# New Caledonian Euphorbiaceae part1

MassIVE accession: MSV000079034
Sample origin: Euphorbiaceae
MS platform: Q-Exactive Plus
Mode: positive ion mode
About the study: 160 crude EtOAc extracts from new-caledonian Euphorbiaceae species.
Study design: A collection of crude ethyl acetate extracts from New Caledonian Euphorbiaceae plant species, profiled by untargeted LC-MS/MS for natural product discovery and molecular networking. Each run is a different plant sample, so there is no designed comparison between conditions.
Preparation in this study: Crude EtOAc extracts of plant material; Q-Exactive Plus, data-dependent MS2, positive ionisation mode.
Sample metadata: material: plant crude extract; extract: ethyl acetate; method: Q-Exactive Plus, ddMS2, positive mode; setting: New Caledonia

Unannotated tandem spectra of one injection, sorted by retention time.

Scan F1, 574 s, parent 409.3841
69.071/173
81.071/685
83.086/146
93.071/103
95.086/1000
107.086/192
109.102/385
119.086/91
121.102/220
123.117/273
133.102/105
135.117/238
137.133/820
147.117/114
149.133/197
161.133/92
163.149/122
229.196/89

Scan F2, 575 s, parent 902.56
465.230/121
491.205/256
492.210/174
493.260/104
501.233/176
503.248/880
517.227/99
519.242/321
521.260/362
529.226/136
537.253/801
538.260/793
547.237/347
563.230/111
564.237/128
565.247/1000
566.251/123
607.258/188

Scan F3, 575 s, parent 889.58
485.233/178
486.239/247
503.244/211
504.248/305
515.244/220
516.247/315
522.263/125
531.239/577
532.242/1000
533.246/287
549.248/182
550.253/261
559.234/271
560.237/521
561.240/161
591.260/160
592.264/303
610.273/128

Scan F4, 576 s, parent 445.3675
55.055/300
57.071/891
69.070/974
71.086/655
81.070/465
83.086/732
85.102/335
95.086/422
97.102/604
107.086/242
109.101/307
111.117/291
137.060/596
139.075/1000
151.075/476
165.091/339
179.070/294
445.368/295

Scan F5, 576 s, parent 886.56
459.217/68
475.212/100
477.226/43
485.235/219
486.203/51
503.245/338
513.230/46
515.245/315
521.261/106
531.240/1000
541.225/90
547.234/91
548.242/92
549.251/251
550.258/41
559.235/538
591.261/349
609.272/140

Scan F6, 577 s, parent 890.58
486.239/267
487.245/244
504.248/347
505.253/334
515.242/170
516.248/379
517.252/318
531.241/365
532.243/996
533.246/1000
534.250/229
549.248/149
550.253/313
551.258/258
560.238/536
561.241/580
592.264/299
593.268/336

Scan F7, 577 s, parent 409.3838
69.071/128
81.071/606
83.086/103
95.086/1000
107.086/183
109.102/398
119.086/87
121.101/232
123.117/285
133.101/116
135.117/225
137.133/867
147.117/109
149.133/200
161.133/87
163.148/92
189.164/84
215.180/87

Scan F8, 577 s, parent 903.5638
465.228/143
491.203/274
492.210/260
501.230/181
503.246/987
504.253/235
519.240/389
520.247/175
521.258/431
537.253/837
538.258/1000
547.235/541
548.243/171
565.245/968
566.250/395
579.262/193
607.257/415
625.267/170

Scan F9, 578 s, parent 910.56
511.247/90
512.249/47
514.228/23
537.225/1000
538.228/566
539.231/64
555.236/150
556.239/77
569.252/29
571.231/40
572.236/46
581.215/317
582.218/189
587.263/80
588.264/39
613.240/30
631.253/35
632.250/26

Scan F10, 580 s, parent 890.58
486.237/275
487.244/204
504.246/348
505.251/268
515.241/176
516.246/351
517.250/312
531.238/353
532.241/1000
533.244/957
534.247/210
550.251/273
551.255/263
559.233/158
560.236/472
561.239/525
592.262/288
593.265/322

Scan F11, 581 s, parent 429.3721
57.071/180
63.987/79
69.071/46
71.086/136
81.071/52
85.102/66
95.086/64
139.075/40
149.096/97
163.112/174
164.083/83
165.091/1000
166.095/60
175.112/55
177.091/135
191.107/134
205.123/145
219.138/61

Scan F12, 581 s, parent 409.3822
69.071/148
81.071/690
83.086/88
93.070/88
95.086/1000
107.086/177
109.102/414
121.102/259
123.117/287
133.101/109
135.117/236
137.133/903
147.117/118
149.133/207
161.133/92
163.149/128
175.148/98
215.180/105

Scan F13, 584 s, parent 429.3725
57.071/160
69.070/43
71.086/146
81.070/54
85.102/71
95.086/65
109.102/38
149.096/90
163.112/153
164.083/85
165.091/1000
166.094/47
175.112/57
177.091/133
191.106/130
201.127/38
205.122/131
219.138/48

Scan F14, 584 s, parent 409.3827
57.071/89
69.070/155
81.070/589
83.086/101
93.070/119
95.086/1000
107.086/189
109.101/410
121.101/225
123.117/283
133.101/119
135.117/265
137.132/833
147.117/120
149.132/214
161.133/119
163.148/119
175.148/99

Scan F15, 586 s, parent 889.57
485.233/171
486.239/223
503.244/208
504.247/309
515.243/214
516.247/331
531.239/564
532.242/1000
533.245/321
549.248/200
550.252/242
559.234/265
560.237/510
561.239/189
591.259/170
592.263/312
593.267/114
610.273/125

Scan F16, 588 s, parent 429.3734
57.071/168
63.987/40
69.070/45
71.086/148
81.070/50
85.102/83
95.086/59
149.096/92
163.112/157
164.083/78
165.091/1000
166.094/57
175.111/52
177.091/132
191.107/119
201.127/40
205.122/146
219.138/48

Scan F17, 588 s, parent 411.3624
55.055/248
57.071/201
69.070/417
71.086/116
81.070/550
83.086/1000
93.070/66
95.086/186
97.065/444
97.101/146
107.049/111
107.086/82
109.065/357
109.101/100
135.117/83
137.132/66
157.101/72
411.362/707

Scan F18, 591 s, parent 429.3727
57.071/182
69.070/41
71.086/138
81.070/58
83.086/35
85.102/71
95.086/59
109.101/39
149.096/93
163.112/154
164.083/94
165.091/1000
166.094/59
175.111/56
177.091/131
191.107/123
205.122/149
219.138/53

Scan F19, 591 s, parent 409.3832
57.071/95
69.071/155
81.070/682
95.086/1000
105.070/86
107.086/188
109.101/438
121.101/237
123.117/301
133.101/104
135.117/229
137.132/743
147.117/115
149.132/226
163.148/113
175.148/103
189.164/88
203.180/96

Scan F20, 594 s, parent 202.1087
63.979/62
79.030/51
93.045/57
95.061/11
95.086/13
119.061/44
120.056/147
121.064/39
133.101/11
134.072/39
145.101/36
147.117/27
159.117/28
161.082/1000
162.087/33
175.097/12
179.093/48
202.109/115

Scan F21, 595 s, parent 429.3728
57.071/169
69.070/46
71.086/138
81.070/53
83.086/31
85.102/77
95.086/76
109.102/33
149.096/83
163.112/134
164.083/82
165.091/1000
166.094/54
175.112/65
177.091/118
191.107/132
205.122/135
219.138/52

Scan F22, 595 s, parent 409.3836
69.070/133
81.070/598
83.086/111
93.070/136
95.086/1000
107.086/234
109.102/450
119.086/127
121.101/280
123.117/271
133.102/123
135.117/224
137.133/794
147.117/114
149.132/212
161.132/136
163.149/120
229.196/98

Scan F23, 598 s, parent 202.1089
68.050/18
79.030/52
93.045/56
95.086/20
96.045/12
102.092/13
107.086/14
120.056/182
121.064/45
133.101/15
134.071/41
145.101/31
147.117/18
159.117/40
161.082/1000
162.087/63
179.093/66
202.109/119

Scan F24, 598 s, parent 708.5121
57.071/61
383.141/119
384.145/32
439.203/529
440.207/182
441.210/26
495.266/1000
496.270/341
497.274/53
551.329/131
552.333/43

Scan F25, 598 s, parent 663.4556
57.071/124
327.077/80
383.141/410
384.145/41
439.204/997
440.207/123
495.266/1000
496.270/137
551.330/32
663.461/66

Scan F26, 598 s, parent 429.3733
57.071/165
69.070/51
71.086/125
81.070/62
83.086/36
85.102/78
95.086/56
109.102/41
149.096/98
163.112/154
164.083/88
165.091/1000
166.094/50
175.112/64
177.091/129
191.107/118
205.122/140
219.138/47

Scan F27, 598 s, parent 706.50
57.071/47
327.078/12
383.140/109
439.203/474
440.207/60
495.266/1000
496.269/158
551.328/109
552.336/18

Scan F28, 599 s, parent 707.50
57.071/59
327.077/26
383.140/140
384.144/23
439.203/521
440.207/125
495.266/1000
496.269/280
497.275/24
551.328/120
552.332/40

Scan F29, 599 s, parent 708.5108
57.071/72
327.079/17
383.140/162
384.142/56
439.203/521
440.206/225
441.210/38
495.266/1000
496.269/542
497.272/102
551.329/130
552.331/83

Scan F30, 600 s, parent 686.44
59.949/14
64.040/12
69.070/13
81.070/20
93.070/18
95.086/18
107.086/27
109.101/27
119.086/14
121.102/15
147.118/18
173.134/17
664.749/19
686.438/1000

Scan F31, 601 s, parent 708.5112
57.071/45
383.140/108
384.144/31
439.203/512
440.207/147
441.211/11
479.352/10
495.266/1000
496.269/358
497.271/50
551.328/111
552.335/57

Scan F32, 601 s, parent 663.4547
57.071/138
63.970/112
81.070/11
133.101/10
327.077/89
383.141/448
384.144/16
439.203/1000
440.205/134
495.266/875
496.269/143
551.326/37

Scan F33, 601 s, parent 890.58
503.243/376
504.247/792
505.251/673
516.247/337
522.262/399
523.266/340
531.239/384
532.242/893
533.245/933
549.247/431
550.252/1000
551.257/937
560.237/546
561.240/563
592.264/520
593.266/592
610.273/763
611.276/808

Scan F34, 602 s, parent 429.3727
57.071/167
69.070/47
71.086/145
81.070/53
85.102/72
95.086/76
109.101/45
139.075/38
149.096/94
163.112/127
164.083/78
165.091/1000
166.095/56
177.091/124
191.107/118
205.122/155
219.138/52
311.294/63

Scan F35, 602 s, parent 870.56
459.217/158
460.223/67
461.231/31
491.245/19
492.252/37
505.219/28
519.238/83
520.243/26
531.238/56
532.244/43
533.254/1000
534.256/16
560.240/26
565.283/17
577.244/27
591.259/21
592.267/352
593.275/977

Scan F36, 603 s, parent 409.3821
69.070/206
81.070/548
95.086/1000
107.086/313
109.101/638
111.117/129
119.086/119
121.101/353
123.117/323
133.101/127
135.117/264
137.132/765
147.117/140
149.132/309
163.148/176
177.163/164
203.179/178
231.210/132

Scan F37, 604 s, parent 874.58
459.216/46
460.222/116
461.226/143
462.233/75
463.238/32
492.251/30
493.254/45
520.242/58
521.246/45
533.254/311
534.258/915
535.261/837
536.264/203
592.267/60
593.273/406
594.278/994
595.282/1000
596.284/258

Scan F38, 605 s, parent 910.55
511.247/53
533.252/68
537.226/464
538.229/264
543.278/63
555.236/278
556.241/183
571.233/86
572.238/163
573.240/72
581.216/1000
582.219/662
583.220/97
587.262/156
588.265/110
613.243/70
631.252/224
632.256/179

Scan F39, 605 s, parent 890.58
503.243/369
504.248/838
505.251/700
522.263/353
523.266/313
531.239/315
532.242/924
533.245/890
549.248/434
550.252/958
551.256/1000
552.261/357
560.237/553
561.240/573
592.263/545
593.266/599
610.273/783
611.276/880

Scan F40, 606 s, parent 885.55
475.209/121
477.221/58
487.208/48
491.203/70
501.228/208
502.238/76
503.244/799
519.240/69
521.259/156
529.223/49
531.239/59
534.226/115
547.234/1000
548.240/166
549.250/243
579.260/271
607.255/378
608.261/51

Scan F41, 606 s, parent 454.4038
55.055/78
57.071/49
60.045/139
69.070/139
70.066/44
71.086/30
81.070/88
83.086/450
95.086/28
97.101/46
109.102/27
154.159/32
285.816/24
308.807/66
318.792/68
325.810/26
336.802/73
454.404/1000

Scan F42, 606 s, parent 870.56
459.217/160
460.224/72
461.232/36
491.244/20
492.252/41
505.220/29
519.239/98
520.245/29
531.239/68
532.245/48
533.255/1000
534.258/19
560.240/24
565.283/15
577.245/26
591.259/30
592.268/360
593.276/954

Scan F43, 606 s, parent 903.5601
491.199/420
492.206/333
501.230/328
503.249/521
519.240/955
520.245/388
530.227/232
531.239/330
536.244/219
537.253/529
538.256/219
547.234/512
564.234/303
565.244/1000
566.248/366
592.270/317
607.255/433
625.264/237

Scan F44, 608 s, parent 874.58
459.219/39
460.223/122
461.227/142
462.234/93
463.241/25
493.256/43
520.244/47
521.248/53
533.256/310
534.259/840
535.262/776
536.265/194
562.251/26
592.271/50
593.275/378
594.280/1000
595.283/979
596.286/270

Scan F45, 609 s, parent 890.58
503.245/348
504.249/806
505.253/642
516.248/342
522.264/418
523.266/369
532.244/913
533.247/897
549.249/463
550.254/1000
551.258/965
552.263/376
560.239/546
561.242/596
592.265/505
593.268/627
610.275/753
611.278/852

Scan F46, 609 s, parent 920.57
268.156/259
475.213/487
476.220/327
503.252/447
535.236/476
536.246/339
547.236/912
548.241/595
549.251/749
550.257/323
579.266/344
598.246/256
607.257/714
608.262/1000
609.270/323
613.268/327
641.263/462
642.267/264

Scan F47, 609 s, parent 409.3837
57.071/101
69.071/187
81.071/552
93.071/101
95.086/1000
107.086/203
109.102/618
119.086/93
121.102/264
123.117/364
133.102/87
135.117/248
137.133/640
149.133/277
161.133/103
163.149/144
203.180/94
271.243/86

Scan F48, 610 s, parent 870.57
459.217/157
460.224/68
461.232/33
491.245/19
492.252/40
505.218/25
519.238/84
520.243/26
531.239/54
532.245/44
533.254/995
534.257/16
560.241/24
565.282/17
577.244/26
591.259/26
592.267/364
593.275/1000

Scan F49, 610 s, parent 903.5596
491.201/391
492.206/341
501.229/345
503.249/605
519.238/843
520.245/365
531.237/286
536.242/247
537.253/523
538.255/239
547.234/647
548.239/211
564.234/253
565.245/1000
566.248/463
592.270/249
607.254/524
625.264/261

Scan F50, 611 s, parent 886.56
475.212/290
477.225/134
485.234/173
503.245/899
515.245/311
521.260/390
531.240/1000
536.242/107
547.234/245
548.242/269
549.250/938
550.258/186
559.234/587
563.266/123
577.245/158
591.261/666
608.262/131
609.271/855

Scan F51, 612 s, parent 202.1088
68.050/27
79.029/55
93.045/45
95.061/21
107.061/13
119.061/12
120.056/127
121.064/48
134.071/35
145.101/37
159.117/37
161.082/1000
162.086/49
175.098/13
179.092/61
202.110/116

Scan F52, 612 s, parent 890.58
503.243/377
504.249/825
505.252/688
516.248/373
522.263/389
523.266/337
532.243/946
533.247/886
549.249/410
550.253/1000
551.258/989
552.262/390
560.238/541
561.241/585
592.265/553
593.267/579
610.274/729
611.278/865

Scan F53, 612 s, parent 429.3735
57.071/150
69.071/62
71.086/159
81.071/59
85.102/87
95.086/74
109.101/56
149.096/93
163.112/115
164.083/89
165.091/1000
166.095/59
175.112/56
177.091/130
191.107/116
205.123/157
219.139/41
311.294/77

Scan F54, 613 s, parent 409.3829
64.024/519
69.070/193
81.070/642
83.086/84
95.086/1000
107.086/176
109.101/626
119.086/77
121.101/283
123.117/262
133.101/147
135.116/258
137.132/547
147.117/202
149.132/271
159.117/72
161.132/166
163.148/81

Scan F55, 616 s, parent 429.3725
57.071/186
69.070/48
71.086/134
81.070/71
85.102/77
95.086/67
109.101/39
149.096/122
163.112/136
164.083/101
165.091/1000
166.095/59
175.111/71
177.091/160
191.106/152
205.122/142
219.138/53
311.293/85

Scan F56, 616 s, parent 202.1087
68.050/15
79.029/42
93.045/62
95.061/34
95.086/14
119.061/13
120.056/166
121.064/33
134.071/40
145.101/40
147.117/17
149.082/12
159.117/39
161.082/1000
162.088/53
175.098/30
179.092/63
202.109/141

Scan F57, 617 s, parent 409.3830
69.070/154
81.070/589
83.086/100
93.070/129
95.086/1000
107.086/214
109.101/506
119.086/98
121.101/273
123.117/328
135.117/256
137.132/710
147.116/115
149.132/265
161.132/117
163.147/158
191.179/94
203.179/98

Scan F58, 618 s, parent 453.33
187.036/469
208.883/188
226.894/204
280.867/59
285.816/292
287.829/79
291.805/187
298.823/49
307.799/59
308.808/628
309.815/77
318.792/918
325.811/193
326.816/217
330.812/47
336.802/1000
363.791/132
381.800/125

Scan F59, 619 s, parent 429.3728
57.071/198
69.070/66
71.086/118
81.070/76
85.102/71
95.086/87
109.101/48
149.096/103
163.112/140
164.083/96
165.091/1000
166.094/58
175.111/63
177.091/135
191.106/118
205.122/142
219.138/46
311.294/118

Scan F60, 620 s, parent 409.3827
69.071/165
81.070/500
93.070/144
95.086/1000
107.086/215
109.102/504
121.101/237
123.117/298
133.101/117
135.117/296
137.133/652
149.133/271
161.133/115
163.148/144
191.179/106
203.180/102
231.210/153
271.241/115

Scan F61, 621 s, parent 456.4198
57.071/32
60.045/142
69.070/24
70.066/31
71.086/34
81.070/211
93.070/42
95.086/53
97.102/27
107.086/40
109.101/30
121.101/29
123.117/27
135.117/28
147.117/39
161.133/24
397.383/27
456.420/1000

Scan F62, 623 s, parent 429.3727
57.070/168
69.070/71
71.086/140
81.070/82
85.102/91
95.086/101
109.101/61
149.096/108
163.111/149
164.083/86
165.091/1000
166.094/51
175.112/58
177.091/114
191.107/135
205.122/119
219.137/50
311.294/112

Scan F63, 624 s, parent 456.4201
60.045/128
69.070/29
70.066/56
71.086/32
81.070/208
85.102/28
93.070/52
95.086/60
107.086/35
109.101/33
111.117/27
121.101/26
135.117/32
147.117/36
161.132/27
397.381/30
438.408/28
456.419/1000

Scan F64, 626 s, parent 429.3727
57.071/182
69.070/54
71.086/135
81.070/78
85.102/84
95.086/52
109.101/62
149.095/97
163.112/130
164.083/102
165.091/1000
166.094/73
175.111/57
177.091/108
191.107/106
205.122/156
219.137/56
311.295/132

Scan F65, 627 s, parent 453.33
64.023/378
81.070/72
187.036/452
208.883/212
226.894/327
280.867/73
285.815/219
291.805/196
308.808/751
309.813/150
318.792/1000
325.810/295
326.819/205
336.803/945
343.821/109
363.789/178
381.800/120
453.335/555

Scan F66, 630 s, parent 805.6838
67.055/453
81.070/973
93.070/628
95.086/780
105.071/469
107.085/727
109.101/760
112.965/399
121.102/1000
123.117/498
147.117/587
190.098/465
268.057/445
474.520/439
805.677/739

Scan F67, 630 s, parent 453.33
63.924/418
187.037/436
208.883/156
226.894/266
280.868/122
285.815/207
287.831/122
291.804/178
308.808/717
309.815/121
318.792/1000
325.811/259
326.818/164
336.803/936
359.816/107
363.790/152
381.800/133
453.336/455

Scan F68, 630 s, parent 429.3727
57.071/140
69.070/56
71.086/163
81.070/77
85.102/76
95.086/91
109.101/60
149.096/94
163.111/137
164.083/128
165.091/1000
166.094/66
175.112/62
177.091/135
191.107/103
205.122/127
219.137/45
311.294/101

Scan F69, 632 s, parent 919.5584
420.230/150
475.211/274
477.272/341
491.244/1000
492.250/166
503.245/386
504.252/177
505.260/176
506.265/189
515.243/143
518.230/340
519.280/526
531.239/193
535.277/351
549.246/198
563.265/537
564.267/163
651.276/148

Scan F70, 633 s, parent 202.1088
68.050/22
79.030/39
93.045/52
95.061/11
105.070/15
114.957/11
119.061/29
120.056/151
121.064/49
134.071/33
145.101/35
159.116/23
161.082/1000
162.087/46
175.098/26
179.093/70
202.109/124

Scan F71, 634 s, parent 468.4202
60.045/126
67.055/240
69.070/771
81.070/1000
84.081/687
93.070/263
95.086/550
105.070/153
107.086/295
109.101/376
119.086/123
121.101/241
123.117/167
135.117/279
137.133/129
147.117/134
152.144/180
468.423/332

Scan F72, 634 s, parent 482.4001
63.980/444
69.071/549
81.070/1000
93.070/398
94.066/184
95.086/565
105.070/135
107.086/448
109.101/312
121.101/274
124.076/206
133.101/159
138.091/177
148.112/141
149.133/173
439.841/251
464.389/147
482.399/412

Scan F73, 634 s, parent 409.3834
69.071/281
81.070/676
95.086/1000
107.086/285
109.102/555
119.086/178
121.101/215
123.117/360
133.101/159
135.117/344
137.133/501
147.116/157
149.133/301
161.132/163
163.148/156
175.149/82
189.164/169
409.382/92

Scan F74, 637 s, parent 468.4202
60.045/161
67.055/168
69.071/648
81.070/1000
84.081/698
93.071/187
95.086/600
105.070/128
107.086/271
109.101/320
119.085/134
121.102/252
123.117/194
135.117/229
137.133/126
152.144/133
311.294/124
468.424/256
